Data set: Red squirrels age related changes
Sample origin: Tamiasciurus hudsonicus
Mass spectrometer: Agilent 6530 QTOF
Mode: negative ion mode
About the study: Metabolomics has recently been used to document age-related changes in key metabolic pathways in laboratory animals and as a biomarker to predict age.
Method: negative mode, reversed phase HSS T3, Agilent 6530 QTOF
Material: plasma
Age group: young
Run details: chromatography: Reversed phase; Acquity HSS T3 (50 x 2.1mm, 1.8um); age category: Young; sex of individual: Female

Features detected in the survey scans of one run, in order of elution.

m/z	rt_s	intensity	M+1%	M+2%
774.545	1504	7.8e3	52	-
659.490	1504	3.8e3	47	-
754.543	1504	2.5e3	46	-
447.253	1504	1.3e3	-	-
753.550	1504	1.2e3	-	-
940.537	1505	1.7e3	67	31
672.579	1506	2.1e3	47	-
914.476	1507	1.3e3	49	-
762.545	1508	6.8e3	51	19
816.558	1508	1.8e3	55	-
642.568	1510	1.9e3	40	-
833.595	1511	7.7e3	-	-
714.543	1511	7.4e3	44	-
842.465	1511	1.3e3	50	-
780.555	1512	1.8e3	58	25
800.623	1512	1.7e3	51	-
916.540	1512	2.6e3	63	26
810.531	1513	2.8e3	52	-
147.927	1513	1.9e3	-	-
794.565	1513	2.0e3	46	20
889.563	1513	1.6e3	-	-
845.571	1513	1.4e3	-	-
103.937	1514	1.2e3	-	-
966.564	1514	2.9e3	58	-
922.582	1514	1.9e3	49	-
171.945	1514	1.5e3	-	-
890.548	1514	1.5e3	-	-
792.553	1515	5.6e3	54	-
948.588	1515	1.8e3	56	-
134.864	1515	1.6e3	-	-
826.584	1515	1.2e3	-	-
764.574	1515	2.4e3	52	-
192.928	1515	1.9e3	-	-
870.582	1515	1.7e3	49	-
960.549	1515	1.5e3	58	25
788.580	1516	1.3e3	60	-
85.947	1517	1.6e3	-	-
700.529	1517	4.7e3	44	12
769.556	1517	1.9e3	-	-
886.572	1518	5.3e3	-	-
888.563	1518	3.9e3	-	-
714.545	1518	3.3e3	50	-
808.564	1518	3.2e3	44	57
802.592	1518	2.6e3	57	-
730.541	1518	2.1e3	49	-
180.972	1518	1.3e3	-	-
926.600	1518	1.2e3	-	-
954.561	1519	1.3e3	63	-
231.931	1519	2.8e3	-	-
203.972	1520	2.1e3	25	-
864.606	1520	1.6e3	48	-
814.596	1521	4.9e3	54	-
348.950	1521	1.8e3	-	-
487.306	1521	1.2e3	-	-
207.924	1521	1.2e3	-	-
362.946	1521	3.3e3	31	-
102.946	1521	1.8e3	-	-
863.586	1521	1.8e3	-	-
882.587	1521	1.4e3	-	-
205.839	1521	1.3e3	-	-
794.537	1522	4.2e3	50	-
153.868	1522	2.4e3	-	-
840.610	1522	1.9e3	-	-
164.915	1522	1.2e3	-	-
868.607	1522	3.8e3	58	-
842.537	1522	3.4e3	56	-
155.866	1523	1.5e3	-	-
841.624	1523	1.3e3	-	-
992.581	1524	2.7e3	56	28
780.565	1524	2.4e3	47	39
871.608	1525	3.2e3	-	-
914.569	1525	2.4e3	54	-
675.476	1525	1.7e3	55	45
986.562	1525	1.3e3	64	-
715.575	1525	2.7e3	-	-
685.506	1525	2.1e3	50	-
102.933	1526	1.8e3	-	-
164.922	1526	1.2e3	-	-
859.561	1526	6.4e3	-	-
942.554	1526	2.8e3	63	-
147.926	1526	2.1e3	-	-
836.552	1526	1.2e3	57	-
702.545	1527	5.0e3	48	14
159.948	1527	1.9e3	-	-
756.554	1527	1.5e3	60	-
762.540	1527	1.4e3	50	-
889.573	1527	1.3e3	-	-
793.575	1527	5.9e3	37	-
636.556	1527	3.7e3	50	9
948.594	1527	2.6e3	56	-
870.580	1527	2.5e3	-	-
226.978	1527	1.5e3	-	-
838.598	1528	4.6e3	60	-
883.567	1528	1.7e3	-	-
838.595	1528	4.6e3	61	-
860.543	1528	3.6e3	-	-
626.529	1528	1.5e3	46	45
651.476	1529	3.8e3	46	39
661.500	1529	2.2e3	50	18
661.504	1530	1.9e3	57	-
833.497	1530	1.7e3	-	-
923.502	1530	1.2e3	-	-
850.471	1531	3.2e3	56	28
886.540	1531	2.3e3	-	-
612.558	1531	2.1e3	60	-
883.559	1531	1.5e3	-	-
102.954	1531	1.4e3	-	-
602.528	1532	2.4e3	34	38
820.552	1532	1.7e3	-	-
943.562	1532	1.5e3	-	-
868.608	1532	5.8e3	59	-
936.587	1532	1.4e3	53	-
864.602	1533	1.8e3	65	-
874.580	1533	3.4e3	55	-
796.562	1533	2.6e3	46	44
164.918	1533	1.5e3	-	-
804.604	1533	1.2e3	55	-
859.538	1534	5.2e3	-	-
814.598	1534	2.9e3	52	-
676.568	1535	1.3e3	55	49
784.505	1535	2.1e3	56	-
826.475	1535	2.1e3	54	-
862.538	1536	3.2e3	53	-
836.614	1536	2.2e3	48	-
899.526	1536	1.2e3	75	-
912.593	1536	4.7e3	56	-
847.604	1536	2.2e3	-	-
930.536	1536	1.9e3	52	-
902.564	1536	1.6e3	52	-
834.574	1537	3.6e3	49	-
883.591	1537	1.6e3	-	-
980.580	1537	1.5e3	62	-
597.305	1537	1.6e3	40	-
153.868	1538	3.2e3	-	-
155.866	1538	2.2e3	-	-
207.837	1538	1.2e3	-	-
99.927	1538	1.7e3	-	-
207.923	1538	1.6e3	-	-
164.915	1538	1.5e3	-	-
102.943	1539	1.9e3	-	-
348.952	1539	1.4e3	-	-
205.840	1539	1.4e3	-	-
710.503	1539	1.4e3	70	-
908.600	1540	4.4e3	59	22
173.957	1540	4.2e3	-	-
976.582	1540	1.4e3	65	-
899.576	1540	1.2e3	-	-
614.528	1540	4.7e3	43	39
415.226	1540	2.2e3	34	-
888.566	1540	2.2e3	-	-
651.475	1540	2.2e3	42	39
883.570	1540	1.5e3	-	-
624.558	1541	5.4e3	35	19
889.552	1541	1.2e3	-	-
820.551	1541	6.1e3	48	-
829.642	1542	2.1e3	-	-
159.947	1542	1.8e3	-	-
103.937	1542	1.4e3	-	-
852.485	1543	1.8e3	76	-
862.560	1543	1.7e3	40	-
788.558	1543	1.5e3	63	37
904.545	1543	1.3e3	-	-
742.549	1543	1.2e3	48	-
918.553	1544	4.2e3	67	24
147.926	1544	2.6e3	-	-
714.542	1544	1.7e3	53	-
509.289	1544	1.6e3	-	-
807.591	1545	1.4e3	-	-
812.542	1545	1.6e3	-	-
731.568	1546	3.6e3	18	-
828.487	1546	3.5e3	54	27
794.567	1546	2.0e3	51	-
226.978	1546	1.6e3	-	-
886.567	1546	1.3e3	-	-
884.599	1547	2.4e3	-	-
883.599	1547	1.8e3	-	-
767.601	1547	1.4e3	55	-
796.549	1548	7.1e3	49	14
962.563	1548	1.4e3	61	32
890.567	1549	2.9e3	-	-
864.539	1549	1.6e3	60	-
806.603	1549	1.4e3	-	-
968.581	1549	3.0e3	55	-
786.518	1549	1.7e3	51	-
892.565	1549	1.4e3	46	-
764.556	1549	1.2e3	54	-
845.631	1550	3.1e3	-	-
923.647	1550	3.1e3	69	25
830.595	1550	1.9e3	-	-
958.553	1551	1.4e3	54	-
991.632	1551	1.3e3	-	-
174.955	1551	4.2e3	-	-
805.636	1551	1.2e3	-	-
173.957	1552	3.9e3	-	-
348.954	1552	1.4e3	-	-
778.575	1553	4.3e3	60	19
102.933	1553	2.2e3	-	-
102.953	1553	1.8e3	-	-
348.948	1553	1.4e3	-	-
864.598	1553	1.3e3	-	-
221.902	1554	1.3e3	-	-
820.573	1554	1.4e3	-	-
875.673	1554	1.2e3	-	-
844.564	1555	1.4e3	-	-
776.560	1556	4.8e3	49	-
807.612	1556	1.3e3	-	-
395.390	1556	1.6e3	32	-
817.642	1557	5.5e3	54	20
885.601	1557	2.6e3	-	-
627.476	1557	2.1e3	50	42
870.627	1557	1.7e3	-	-
226.980	1557	1.3e3	-	-
159.950	1557	1.6e3	-	-
160.842	1559	1.2e3	-	-
994.597	1559	3.3e3	-	-
944.570	1559	2.1e3	69	-
159.946	1560	1.5e3	-	-
848.595	1560	5.8e3	54	47
916.581	1560	3.0e3	53	-
362.946	1560	2.8e3	35	17
984.567	1560	1.7e3	50	64
988.575	1560	1.3e3	63	-
820.574	1560	1.2e3	-	-
207.923	1561	2.9e3	-	-
995.598	1561	1.9e3	-	-
201.889	1561	1.5e3	-	-
882.624	1562	4.5e3	57	26
950.609	1562	1.5e3	50	-
195.812	1563	1.7e3	-	-
138.895	1563	1.5e3	-	-
180.973	1563	1.3e3	-	-
872.596	1563	1.2e3	-	-
690.581	1563	1.7e3	57	-
162.839	1563	1.2e3	-	-
138.898	1564	1.2e3	-	-
843.654	1565	3.3e3	53	21
197.808	1565	2.1e3	-	-
786.557	1565	1.3e3	63	25
911.641	1565	1.3e3	56	-
860.629	1565	3.6e3	-	-
850.614	1565	1.7e3	-	-
842.628	1566	1.9e3	-	-
677.494	1566	1.3e3	50	-
770.571	1566	1.2e3	-	-
756.548	1567	6.5e3	52	22
670.600	1567	3.0e3	48	-
660.570	1567	4.1e3	44	48
352.918	1567	1.5e3	-	-
818.628	1568	1.9e3	55	-
833.596	1568	1.4e3	-	-
914.599	1568	1.8e3	66	-
828.653	1568	1.7e3	55	-
415.227	1568	1.4e3	-	-
779.578	1569	2.0e3	37	-
778.577	1569	3.8e3	45	19
102.933	1570	3.0e3	-	-
102.953	1570	2.1e3	-	-
164.922	1570	1.8e3	-	-
339.200	1571	5.8e3	-	-
184.910	1571	1.4e3	-	-
754.575	1572	4.8e3	57	-
663.522	1572	2.5e3	44	-
653.492	1573	7.6e3	43	46
822.569	1573	2.2e3	-	-
812.562	1573	1.7e3	59	-
792.613	1574	3.2e3	46	21
704.560	1574	1.8e3	-	-
226.980	1574	1.2e3	-	-
101.024	1575	2.6e3	-	-
816.611	1575	1.2e3	64	-
796.551	1576	3.0e3	52	-
844.653	1576	2.3e3	46	-
164.918	1576	1.5e3	-	-
786.519	1576	1.2e3	70	64
846.623	1576	3.9e3	53	26
914.603	1576	1.4e3	-	-
864.540	1576	1.3e3	58	-
884.629	1577	2.3e3	-	-
782.563	1577	1.7e3	65	33
226.978	1578	1.8e3	-	-
859.538	1579	3.2e3	-	-
742.572	1579	1.4e3	-	-
861.551	1579	2.1e3	-	-
860.555	1580	1.4e3	-	-
830.603	1580	1.3e3	53	-
303.898	1580	1.5e3	-	-
391.226	1581	1.5e3	-	-
183.856	1581	1.6e3	-	-
278.875	1581	1.2e3	-	-
465.305	1582	2.7e3	-	-
340.203	1582	1.7e3	-	-
284.878	1582	1.5e3	-	-
255.232	1582	1.4e3	-	-
200.859	1583	2.4e3	-	-
249.843	1583	1.4e3	-	-
259.872	1583	1.3e3	-	-
146.924	1583	2.9e3	-	-
230.872	1584	2.0e3	-	-
135.897	1584	1.4e3	-	-
321.210	1584	1.2e3	-	-
242.943	1584	1.4e3	-	-
115.954	1585	1.5e3	-	-
164.922	1585	1.8e3	-	-
201.886	1585	1.5e3	-	-
289.918	1586	1.7e3	-	-
860.540	1586	1.7e3	-	-
173.930	1588	6.2e3	-	-
824.628	1588	1.2e3	31	-
195.815	1588	1.3e3	-	-
818.629	1589	6.5e3	49	-
967.634	1589	3.1e3	-	-
808.599	1589	1.6e3	48	58
917.604	1589	2.6e3	64	27
899.647	1590	7.1e3	56	19
821.631	1590	5.3e3	49	45
798.564	1590	4.4e3	50	-
889.613	1590	2.9e3	58	43
886.611	1590	2.3e3	-	-
957.603	1590	1.6e3	52	-
961.617	1590	1.2e3	-	-
788.534	1590	1.6e3	45	60
348.958	1590	1.3e3	-	-
968.633	1591	1.7e3	34	-
866.554	1591	1.7e3	55	-
780.590	1592	2.3e3	50	-
902.610	1595	1.4e3	61	-
173.926	1595	6.3e3	-	-
835.627	1595	1.9e3	37	-
778.576	1595	1.5e3	-	-
221.903	1595	1.5e3	-	-
885.552	1595	1.2e3	-	-
352.917	1596	1.2e3	-	-
654.557	1596	1.2e3	55	-
173.957	1597	3.8e3	-	-
915.633	1597	3.1e3	-	-
927.668	1597	1.9e3	-	-
984.623	1597	1.4e3	90	-
834.625	1597	3.8e3	-	-
993.650	1597	3.7e3	66	26
987.630	1597	1.5e3	66	-
847.647	1598	6.9e3	57	45
630.560	1598	3.5e3	55	49
726.535	1598	3.5e3	41	-
917.630	1598	2.0e3	-	-
640.590	1598	2.0e3	54	-
164.919	1598	1.9e3	-	-
727.535	1598	1.8e3	-	-
916.636	1598	1.7e3	-	-
943.621	1599	3.0e3	76	30
983.621	1599	2.1e3	-	-
159.947	1600	2.0e3	-	-
754.574	1601	1.7e3	44	39
800.570	1601	1.3e3	80	59
184.908	1601	1.2e3	-	-
971.660	1602	3.8e3	69	33
200.861	1602	1.5e3	-	-
684.615	1603	5.0e3	45	16
832.645	1603	1.8e3	-	-
680.577	1603	1.4e3	54	-
173.929	1604	5.3e3	-	-
102.953	1604	2.4e3	-	-
776.549	1604	1.8e3	58	-
303.898	1604	1.4e3	-	-
768.563	1604	1.5e3	48	-
188.902	1607	1.7e3	-	-
132.869	1607	1.4e3	-	-
321.210	1607	1.2e3	-	-
629.492	1607	2.2e3	40	38
391.227	1607	1.7e3	-	-
928.625	1607	1.7e3	-	-
138.895	1608	1.5e3	-	-
643.563	1609	1.8e3	-	-
644.561	1609	1.7e3	-	-
860.637	1610	4.0e3	-	-
199.851	1610	1.2e3	-	-
738.533	1610	4.0e3	62	25
102.941	1610	3.2e3	-	-
173.957	1610	2.4e3	-	-
652.588	1610	1.8e3	-	-
644.557	1610	1.7e3	38	-
642.561	1611	3.8e3	-	-
861.616	1611	2.1e3	-	-
278.875	1611	1.2e3	-	-
289.918	1612	1.6e3	-	-
780.593	1612	1.6e3	-	-
164.923	1614	2.0e3	-	-
391.224	1614	1.7e3	-	-
700.602	1615	4.5e3	47	45
710.630	1615	1.9e3	57	-
201.886	1615	1.6e3	-	-
149.921	1615	1.2e3	-	-
391.229	1616	1.4e3	-	-
259.872	1617	1.3e3	-	-
115.921	1617	3.1e3	-	-
102.934	1618	3.1e3	-	-
138.894	1618	1.5e3	-	-
756.591	1618	1.9e3	59	-
102.939	1620	3.2e3	-	-
201.884	1621	1.4e3	-	-
230.871	1622	2.5e3	-	-
